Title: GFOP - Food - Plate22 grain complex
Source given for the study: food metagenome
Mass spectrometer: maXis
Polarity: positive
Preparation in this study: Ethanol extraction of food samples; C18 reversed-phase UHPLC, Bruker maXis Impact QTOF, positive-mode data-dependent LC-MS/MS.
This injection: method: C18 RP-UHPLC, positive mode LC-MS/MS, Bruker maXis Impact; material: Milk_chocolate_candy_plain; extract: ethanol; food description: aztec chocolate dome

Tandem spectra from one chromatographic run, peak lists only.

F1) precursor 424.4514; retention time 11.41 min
       m/z  Intensity
  424.4511        100
  200.2011         12
  172.1698          6
  365.1063          4
  203.0535          4
  256.2579          3
  281.1333          2

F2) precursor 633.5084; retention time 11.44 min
       m/z  Intensity
  633.5070        100
  562.4526          9
  563.4409          3

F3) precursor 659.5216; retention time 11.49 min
       m/z  Intensity
  659.5233        100
  588.4588          6

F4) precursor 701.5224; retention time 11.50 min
       m/z  Intensity
  699.5189        100
  603.5356         68
  578.5231         29
  605.5480         27
  601.5172         25
  604.5336         24
  575.5016         19
  600.5078         18
  698.4716         18
  317.2050         18
  576.5069         16
  339.2904         15
  265.2519         13
  365.1053         13

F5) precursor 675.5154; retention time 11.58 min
       m/z  Intensity
  675.5177        100
  673.4953         16
  321.2387         14
  587.4631         10
  293.2101         10
  355.2843         10
  577.5229         10
  447.3043          9
  419.2774          6
  383.3132          5
  575.4974          5
  295.2223          5
  561.4569          5
  562.4619          4

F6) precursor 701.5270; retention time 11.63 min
       m/z  Intensity
  701.5325        100
  603.5372         26
  699.5187         18
  578.5247         11
  698.4675         10
  604.5444          9
  600.5047          9
  419.2792          9
  575.5037          9
  613.4850          7
  265.2513          7
  293.2046          7
  605.5453          6
  601.5156          6

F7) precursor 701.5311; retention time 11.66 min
       m/z  Intensity
  701.5325        100
  603.5339         12
  419.2757          9
  293.2070          8
  421.2916          7
  699.5198          7
  319.2238          7
  613.4766          6
  409.3300          6
  604.5412          6
  600.5015          6
  575.5005          6
  615.4948          5
  578.5193          5

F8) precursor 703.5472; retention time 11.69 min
       m/z  Intensity
  703.5483        100
  701.5336         70
  603.5341         14
  615.4947          7
  293.2098          7
  409.3328          6
  319.2247          5
  419.2782          5
  613.4730          5
  295.2212          4
  604.5374          4
  605.5474          4
  421.2942          4
  576.5099          4

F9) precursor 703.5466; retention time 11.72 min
       m/z  Intensity
  703.5480        100
  701.5330         97
  319.2245         10
  603.5372          9
  613.4865          6
  607.3948          5
  295.2230          5
  551.3316          5
  605.5502          4
  663.4604          4
  575.5052          4
  604.5334          4
  421.2907          4
  339.2908          4

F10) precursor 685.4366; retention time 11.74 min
       m/z  Intensity
  685.4364        100
  553.3337          1

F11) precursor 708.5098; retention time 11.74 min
       m/z  Intensity
  607.3920        100
  551.3305         97
  663.4545         83
  495.2679         69
  608.3967         49
  664.4596         44
  552.3350         35
  496.2710         22
  439.2029         11
  553.3323          9
  609.4001          9
  705.5563          9
  665.4646          6
  440.2044          5

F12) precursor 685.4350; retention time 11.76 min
       m/z  Intensity
  685.4353        100

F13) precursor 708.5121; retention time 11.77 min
       m/z  Intensity
  607.3909        100
  551.3279         99
  663.4531         87
  495.2658         78
  664.4560         47
  608.3938         45
  552.3321         36
  496.2681         25
  439.2038         12
  609.3945          9
  665.4585          8
  553.3361          7
  497.2726          5
  440.2068          4

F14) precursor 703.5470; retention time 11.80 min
       m/z  Intensity
  607.3908        100
  551.3280         96
  663.4517         80
  703.5463         77
  495.2655         76
  701.5310         61
  608.3913         14
  552.3325         13
  603.5349         12
  439.2021         11
  319.2266         11
  496.2654         11
  383.3131          6
  321.2393          5

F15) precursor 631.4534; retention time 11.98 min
       m/z  Intensity
  563.4619        100
  564.4713         36
  629.4727         15
   90.9765          5
  564.4127          5
  629.5566          5

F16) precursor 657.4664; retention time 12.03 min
       m/z  Intensity
  589.4816        100
  590.4831         38
  655.4935         22
  591.4565         12
  655.4426          7
  355.2879          7
  405.2965          5
  592.4857          4

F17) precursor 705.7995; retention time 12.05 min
       m/z  Intensity
  705.8004        100
  703.5480        100
  607.3967         18
  702.5390         14
  690.4706         13
  663.4548         11
  394.2383         10
  293.2097         10
  690.1248         10
  321.2383         10
  642.5175         10
  495.2652         10
  551.3276         10
  641.5120          9

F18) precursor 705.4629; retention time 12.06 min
       m/z  Intensity
  703.5499        100
  705.4619         86
  641.5107         14
  321.2406         13
  607.3853         13
  495.2657         11
  551.3368         11
  702.5372         10
  663.4460          8
  475.3369          8
  293.2095          8
  605.5480          7
  589.4758          7
  690.4686          6

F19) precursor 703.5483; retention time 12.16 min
       m/z  Intensity
  703.5488        100
  701.5326         15
  321.2383         14
  447.3098          7
  383.3178          7
  615.4973          7
  603.5428          6
  411.3427          5
  589.4781          4
  384.3198          4
  587.4594          4
  616.4975          4
  293.2102          4
  322.2485          4

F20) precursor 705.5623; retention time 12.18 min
       m/z  Intensity
  705.5637        100
  703.5490         84
  321.2390         11
  641.5146          6
  323.2580          6
  615.4949          6
  702.5325          6
  447.3092          5
  607.3911          5
  449.3287          5
  411.3484          4
  383.3156          4
  295.2285          4
  663.4492          4

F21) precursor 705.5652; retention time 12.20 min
       m/z  Intensity
  705.5640        100
  703.5502         72
  321.2410         10
  293.2130          5
  641.5075          5
  323.2552          5
  615.4992          5
  383.3170          4
  589.4756          4
  702.5478          4
  663.4554          4
  607.3871          3
  616.5014          3
  703.4357          2

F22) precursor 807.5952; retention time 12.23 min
       m/z  Intensity
  807.5966        100
  523.3246         13
  625.5146         10
  146.9837          8
  749.5129          8
  525.3368          5
  603.5344          4
  626.5087          3
  750.5197          3
  767.4549          3
  604.5358          3
  101.0730          2
  524.3229          2

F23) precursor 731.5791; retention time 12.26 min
       m/z  Intensity
  729.5648        100
  731.5798         78
  449.3236         10
  321.2331          9
  319.2212          6
  447.3047          5
  641.5169          4
  687.4459          4
  728.4835          4
  409.3343          4
  728.5571          3

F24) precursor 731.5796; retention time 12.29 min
       m/z  Intensity
  729.5630        100
  731.5800         97
  321.2417         13
  319.2191          6
  449.3261          4
  605.4779          4
  641.5161          4
  322.2423          4
  447.3070          4
  643.5264          4
  323.2527          4

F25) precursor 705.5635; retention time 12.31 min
       m/z  Intensity
  705.5620        100
  703.5480         59
  447.3111          5
  321.2422          5
  615.4764          5
  617.5163          5
  383.3199          4
  607.3909          4
  449.3210          3
  365.1079          3
  495.2652          3
  411.3412          3
  616.5084          3
  409.3382          3

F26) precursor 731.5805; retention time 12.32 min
       m/z  Intensity
  731.5803        100
  729.5632         76
  319.2253          5
  323.2558          5
  321.2361          4
  449.3179          4
  431.3109          4
  409.3294          3
  641.5094          3
  643.5298          3
  605.4605          3
  411.3513          3
  410.3464          3
  473.3254          3

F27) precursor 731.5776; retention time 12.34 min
       m/z  Intensity
  731.5779        100
  729.5642         73
  321.2399          9
  319.2206          8
  411.3457          7
  323.2555          6
  605.4716          5
  447.3104          5
  409.3329          4
  602.5219          3
  663.5078          3
  606.4783          3
  641.5120          3
  687.4597          3

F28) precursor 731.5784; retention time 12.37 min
       m/z  Intensity
  731.5807        100
  729.5646         38
  321.2415          6
  411.3456          5
  605.4733          4
  319.2213          4
  409.3284          3
  643.5258          3
  727.9633          3
  663.5208          3
  323.2584          3
  621.5437          2
  449.3254          2
  431.3149          2

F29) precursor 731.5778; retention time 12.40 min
       m/z  Intensity
  731.5811        100
  729.5645         31
  321.2419          6
  606.4817          4
  449.3238          4
  605.4765          4
  643.5266          4
  411.3483          3
  323.2564          3
  319.2240          3
  437.3610          3
  293.2050          3
  450.3293          2
  727.9767          2

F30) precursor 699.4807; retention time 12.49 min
       m/z  Intensity
  631.4940        100
  632.4940         47
  577.5250         18
  599.5070         12
  578.5255          9
  600.5035          8
  633.5004          8
  697.4703          6
  409.3311          5
  631.4027          5
  543.4349          5
  521.4559          5
  327.2572          5
  544.4368          5

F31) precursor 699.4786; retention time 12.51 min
       m/z  Intensity
  631.4896        100
  632.4973         37
  697.4735         14
  577.5172         14
  633.4863         11
  599.5003         11
  600.4949         10
  543.4393          7
  521.4555          6
  578.5201          6
  433.2178          5
  327.2499          5

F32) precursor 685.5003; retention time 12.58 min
       m/z  Intensity
  617.5120        100
  618.5183         40
  683.5223         18
  619.5197         11
   90.9782          6

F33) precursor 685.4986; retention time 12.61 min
       m/z  Intensity
  617.5098        100
  618.5142         35
  683.5291         18
  619.5043         12
   90.9751          5
  595.4729          4
  683.3760          4

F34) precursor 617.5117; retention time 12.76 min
       m/z  Intensity
  617.5108        100
  540.0096         30
  415.9770         10
